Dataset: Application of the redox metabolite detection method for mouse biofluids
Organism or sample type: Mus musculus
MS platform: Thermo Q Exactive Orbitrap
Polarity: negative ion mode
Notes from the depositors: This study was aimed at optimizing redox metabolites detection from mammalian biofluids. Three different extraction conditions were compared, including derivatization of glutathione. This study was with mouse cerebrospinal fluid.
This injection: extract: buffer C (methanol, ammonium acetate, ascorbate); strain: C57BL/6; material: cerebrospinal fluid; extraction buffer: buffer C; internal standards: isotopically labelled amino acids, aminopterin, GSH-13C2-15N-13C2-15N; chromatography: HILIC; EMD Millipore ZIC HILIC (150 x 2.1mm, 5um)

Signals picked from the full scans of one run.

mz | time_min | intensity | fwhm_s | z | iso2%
395.969 | 3.85 | 3.1e4 | 3 | - | -
125.900 | 3.85 | 2.4e4 | 15 | - | -
245.030 | 3.88 | 5.4e4 | 18 | - | -
123.056 | 3.88 | 2.8e4 | 59 | - | -
112.012 | 3.88 | 2.5e4 | 23 | - | -
166.958 | 3.88 | 1.9e4 | 56 | - | -
197.155 | 3.88 | 1.9e4 | 14 | - | -
96.977 | 3.90 | 1.2e5 | 23 | - | -
251.096 | 3.90 | 1.8e4 | 11 | - | -
121.041 | 3.95 | 2.2e4 | 89 | - | -
257.030 | 3.98 | 2.7e4 | 11 | - | -
297.917 | 3.98 | 2.3e4 | 12 | - | -
306.985 | 3.98 | 2.1e4 | 7 | - | -
362.994 | 3.98 | 1.9e4 | 5 | - | -
93.019 | 4.00 | 3.5e4 | 24 | - | -
232.925 | 4.00 | 3.4e4 | 14 | - | -
221.155 | 4.00 | 2.1e4 | 11 | - | -
103.004 | 4.03 | 3.2e4 | 33 | - | -
163.113 | 4.03 | 3.1e4 | 94 | - | -
154.999 | 4.03 | 2.7e4 | 21 | - | -
223.077 | 4.03 | 2.1e4 | 7 | - | -
103.040 | 4.05 | 1.0e5 | 24 | - | -
94.984 | 4.05 | 2.1e4 | 6 | - | -
134.047 | 4.08 | 9.1e4 | 27 | - | -
125.097 | 4.08 | 2.1e4 | 32 | - | -
197.958 | 4.08 | 1.8e4 | 15 | - | -
213.016 | 4.10 | 2.2e4 | 44 | - | -
341.115 | 4.10 | 2.1e4 | 10 | - | -
123.045 | 4.13 | 1.9e4 | 18 | - | -
101.061 | 4.15 | 1.5e5 | 9 | - | -
177.041 | 4.15 | 2.4e4 | 21 | - | -
178.994 | 4.18 | 3.4e4 | 17 | - | -
370.956 | 4.18 | 2.1e4 | 8 | - | -
157.012 | 4.20 | 2.5e4 | 21 | - | -
159.103 | 4.20 | 1.9e4 | 15 | - | -
329.013 | 4.20 | 1.8e4 | 17 | - | -
88.012 | 4.23 | 2.9e4 | 14 | - | -
77.970 | 4.23 | 2.5e4 | 8 | - | -
139.076 | 4.23 | 2.1e4 | 9 | - | -
201.113 | 4.23 | 2.0e4 | 12 | - | -
